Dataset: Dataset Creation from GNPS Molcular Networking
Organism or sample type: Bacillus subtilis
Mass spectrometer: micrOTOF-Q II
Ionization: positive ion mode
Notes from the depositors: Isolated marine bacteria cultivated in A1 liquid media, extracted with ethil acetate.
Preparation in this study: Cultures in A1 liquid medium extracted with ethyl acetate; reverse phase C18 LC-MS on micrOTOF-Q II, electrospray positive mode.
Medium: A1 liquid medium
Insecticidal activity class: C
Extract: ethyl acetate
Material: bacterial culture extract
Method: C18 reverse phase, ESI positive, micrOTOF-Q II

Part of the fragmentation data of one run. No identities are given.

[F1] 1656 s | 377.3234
375.301|19 / 363.915|4 / 363.308|100 / 359.304|12 / 355.230|4 / 349.176|11 / 341.301|13 / 336.252|16 / 334.313|13 / 289.277|11 / 282.307|18 / 262.105|5 / 259.175|3 / 135.112|12 / 133.094|13 / 109.098|14 / 105.061|2 / 95.075|14

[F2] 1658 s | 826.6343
826.635|100 / 810.617|14 / 809.615|21 / 808.621|17 / 791.601|15 / 790.593|10 / 765.624|32 / 747.621|12 / 746.612|10 / 523.248|11 / 518.261|9 / 502.262|10 / 501.268|15 / 453.347|16 / 452.365|16 / 436.331|17 / 435.324|32 / 391.318|11

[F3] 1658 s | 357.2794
355.267|55 / 339.279|15 / 321.278|100 / 310.278|14 / 305.257|18 / 297.240|37 / 296.252|30 / 287.201|15 / 276.203|20 / 275.201|14 / 255.254|23 / 254.249|34 / 109.104|48 / 107.112|21 / 105.075|37 / 103.054|19 / 100.075|24 / 95.082|46

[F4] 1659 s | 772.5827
765.842|44 / 756.548|32 / 755.528|42 / 603.527|100 / 523.252|46 / 501.268|21 / 491.285|25 / 479.286|19 / 477.272|16 / 444.284|15 / 424.311|21 / 423.309|41 / 411.377|20 / 373.257|15 / 338.095|15 / 331.245|17 / 109.108|20 / 100.030|14

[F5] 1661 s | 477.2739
462.277|23 / 461.279|100 / 460.259|13 / 444.257|25 / 443.270|38 / 433.276|13 / 432.258|10 / 426.245|11 / 425.262|7 / 415.278|8 / 323.199|14 / 305.190|13 / 295.204|13 / 281.191|33 / 263.180|12 / 109.102|20 / 105.070|10 / 97.074|9

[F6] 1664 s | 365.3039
336.890|36 / 329.170|41 / 321.228|38 / 320.233|30 / 318.139|32 / 295.231|81 / 284.242|30 / 282.235|35 / 278.250|40 / 277.205|100 / 270.024|44 / 269.230|42 / 226.251|51 / 110.111|42 / 107.084|64 / 99.039|35 / 97.065|73 / 93.069|50

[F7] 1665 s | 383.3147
381.264|56 / 368.341|12 / 365.295|45 / 364.289|15 / 346.246|19 / 336.330|13 / 333.286|11 / 296.221|22 / 295.227|100 / 277.211|45 / 259.196|11 / 121.063|11 / 113.102|18 / 107.077|21 / 105.067|17 / 93.065|13 / 91.057|33 / 90.048|11

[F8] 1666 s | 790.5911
790.587|57 / 774.548|2 / 773.568|2 / 605.537|6 / 604.540|34 / 603.536|100 / 592.371|12 / 591.363|23 / 425.307|4 / 424.308|3 / 423.313|8 / 397.247|3 / 339.286|6 / 313.143|2 / 312.141|8 / 133.082|4 / 109.107|2 / 95.080|2

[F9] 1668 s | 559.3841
557.410|10 / 556.347|10 / 544.396|12 / 544.218|6 / 543.390|10 / 541.390|11 / 524.297|6 / 523.372|6 / 428.300|6 / 426.296|48 / 424.307|19 / 423.308|100 / 415.321|7 / 413.299|23 / 412.289|37 / 308.264|6 / 110.093|6 / 109.096|8

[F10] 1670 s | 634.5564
634.555|100 / 632.424|3 / 615.402|2 / 523.256|2 / 501.439|2 / 501.251|2 / 499.244|2 / 479.290|5 / 477.274|3 / 410.271|2 / 382.321|3 / 381.331|18 / 380.333|59 / 283.156|2 / 270.030|2 / 163.089|2 / 149.133|2 / 98.093|2

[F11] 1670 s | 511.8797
510.369|49 / 509.560|29 / 509.269|38 / 497.356|37 / 495.293|32 / 493.313|25 / 491.301|36 / 477.270|100 / 461.237|28 / 457.363|26 / 441.275|23 / 414.820|30 / 374.304|22 / 124.081|23 / 117.103|25 / 110.062|39 / 106.064|22 / 105.065|74

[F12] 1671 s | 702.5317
702.534|100 / 700.458|7 / 699.426|5 / 686.508|16 / 685.511|20 / 667.441|5 / 562.491|7 / 561.481|11 / 505.299|6 / 504.307|14 / 503.309|38 / 479.289|5 / 459.275|7 / 352.326|5 / 338.097|5 / 283.261|4 / 117.086|5 / 115.083|4

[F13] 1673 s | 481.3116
481.306|31 / 479.289|100 / 465.374|12 / 463.288|16 / 462.280|21 / 461.283|39 / 445.282|8 / 444.260|11 / 443.269|24 / 433.281|8 / 323.199|8 / 305.191|9 / 299.063|10 / 282.193|7 / 281.189|20 / 122.060|7 / 109.100|17 / 105.066|9

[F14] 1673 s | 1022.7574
1022.749|100 / 1006.718|3 / 1005.683|4 / 831.597|3 / 624.369|3 / 527.288|4 / 525.266|3 / 524.258|4 / 523.271|5 / 513.285|3 / 512.295|3 / 502.278|3 / 479.292|5 / 453.257|2 / 441.264|2 / 407.313|3 / 291.218|2 / 117.094|6

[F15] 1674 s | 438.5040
438.502|100 / 422.357|5 / 421.356|11 / 388.270|1 / 378.261|2 / 359.270|1 / 335.306|1 / 324.071|3 / 317.281|1 / 287.237|1 / 133.083|2 / 128.085|1 / 124.108|1 / 114.122|2 / 107.088|3 / 105.031|1 / 103.054|1 / 94.064|1

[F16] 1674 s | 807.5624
791.576|29 / 539.224|20 / 523.370|22 / 502.286|28 / 501.292|28 / 488.330|29 / 467.227|20 / 424.315|21 / 423.308|100 / 401.137|24 / 377.800|20 / 338.191|32 / 338.115|22 / 296.184|26 / 285.284|28 / 184.075|21 / 133.090|22 / 126.037|22

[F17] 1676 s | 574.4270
572.352|28 / 557.389|79 / 555.305|32 / 539.402|28 / 479.403|28 / 440.126|27 / 424.302|34 / 373.258|36 / 370.296|28 / 355.216|83 / 353.220|39 / 332.287|37 / 315.171|48 / 313.259|41 / 305.251|33 / 292.232|100 / 273.224|35 / 270.174|30

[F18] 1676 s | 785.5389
722.437|66 / 585.426|58 / 523.266|100 / 502.291|70 / 501.283|90 / 480.283|82 / 431.311|75 / 423.300|76 / 409.296|58 / 350.277|63 / 331.293|56 / 310.132|72 / 307.146|62 / 277.127|55 / 275.129|64 / 265.152|70 / 125.032|72 / 117.083|62

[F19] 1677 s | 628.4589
626.443|21 / 625.581|15 / 613.493|15 / 613.338|16 / 612.470|16 / 611.360|15 / 586.338|18 / 561.474|15 / 553.428|21 / 514.256|23 / 491.284|14 / 479.288|24 / 470.268|17 / 431.173|14 / 429.233|100 / 412.363|39 / 411.355|41 / 105.065|16

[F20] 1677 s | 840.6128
824.585|40 / 823.623|100 / 808.459|45 / 806.626|34 / 805.601|60 / 797.638|40 / 779.657|64 / 778.653|33 / 761.691|34 / 501.296|44 / 450.333|69 / 449.357|45 / 423.345|39 / 415.301|38 / 405.337|39 / 397.277|38 / 390.208|34 / 321.248|33

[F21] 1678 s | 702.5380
702.534|100 / 686.524|3 / 685.523|6 / 650.413|2 / 562.497|6 / 561.484|4 / 523.248|3 / 505.304|4 / 504.310|18 / 503.307|85 / 459.280|4 / 423.297|2 / 415.242|2 / 371.214|2 / 309.189|6 / 301.206|3 / 291.212|2 / 133.084|3

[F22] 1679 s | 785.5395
785.539|100 / 645.530|29 / 553.281|29 / 540.246|28 / 501.284|54 / 483.279|33 / 446.244|37 / 425.206|32 / 397.295|39 / 394.309|28 / 352.711|28 / 295.693|32 / 285.264|44 / 285.175|29 / 280.029|35 / 275.213|28 / 184.071|37 / 95.086|34

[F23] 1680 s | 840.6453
840.638|100 / 823.625|34 / 805.624|26 / 797.670|20 / 780.659|18 / 779.649|18 / 778.639|13 / 761.662|12 / 523.262|11 / 501.266|31 / 467.351|17 / 466.381|13 / 460.312|9 / 450.334|22 / 449.338|34 / 406.344|15 / 382.293|10 / 365.105|12

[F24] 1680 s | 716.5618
716.553|100 / 714.585|10 / 714.445|13 / 713.561|7 / 713.436|6 / 701.536|8 / 700.544|11 / 699.510|8 / 697.419|13 / 579.377|9 / 577.519|6 / 507.393|7 / 501.277|8 / 467.354|12 / 423.327|7 / 346.272|6 / 273.249|15 / 270.025|9

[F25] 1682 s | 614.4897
614.484|51 / 612.481|3 / 612.343|5 / 601.432|9 / 598.465|12 / 597.454|16 / 525.374|10 / 501.299|4 / 480.290|5 / 416.260|18 / 415.253|100 / 399.230|5 / 372.233|3 / 371.223|5 / 327.209|9 / 291.230|8 / 127.157|3 / 105.065|5

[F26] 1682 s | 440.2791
440.279|73 / 438.500|100 / 438.298|25 / 424.314|26 / 423.331|14 / 422.342|37 / 421.352|80 / 405.350|14 / 402.302|13 / 324.086|67 / 323.201|48 / 308.261|16 / 305.199|15 / 285.165|13 / 261.212|15 / 131.079|13 / 95.085|15 / 91.050|20

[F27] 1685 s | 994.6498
994.640|100 / 686.451|8 / 685.453|9 / 555.365|5 / 554.369|7 / 526.365|6 / 518.295|7 / 517.265|14 / 501.260|8 / 442.280|9 / 441.283|22 / 424.278|10 / 423.281|9 / 395.262|5 / 342.202|10 / 328.199|25 / 311.198|7 / 310.201|16

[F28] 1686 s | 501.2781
501.274|100 / 499.367|3 / 484.327|1 / 483.256|1 / 474.364|1 / 462.276|1 / 323.283|1 / 322.277|3 / 276.119|1 / 273.183|1 / 136.071|1 / 123.098|1 / 108.078|1 / 107.090|1 / 96.079|1 / 93.068|1

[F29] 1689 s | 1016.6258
1016.623|20 / 707.438|3 / 554.252|5 / 542.174|3 / 539.229|4 / 511.290|3 / 510.343|4 / 509.293|6 / 501.260|3 / 499.254|3 / 479.277|6 / 478.283|33 / 477.276|100 / 461.254|7 / 460.249|15 / 443.238|4 / 442.230|4 / 432.260|5

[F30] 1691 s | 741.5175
741.508|100 / 739.515|31 / 733.480|22 / 635.408|22 / 603.531|20 / 499.246|20 / 371.233|17 / 339.249|16 / 329.305|45 / 309.185|30 / 295.686|18 / 285.263|20 / 279.167|15 / 265.168|27 / 133.087|18 / 131.064|20 / 117.088|24 / 109.091|17
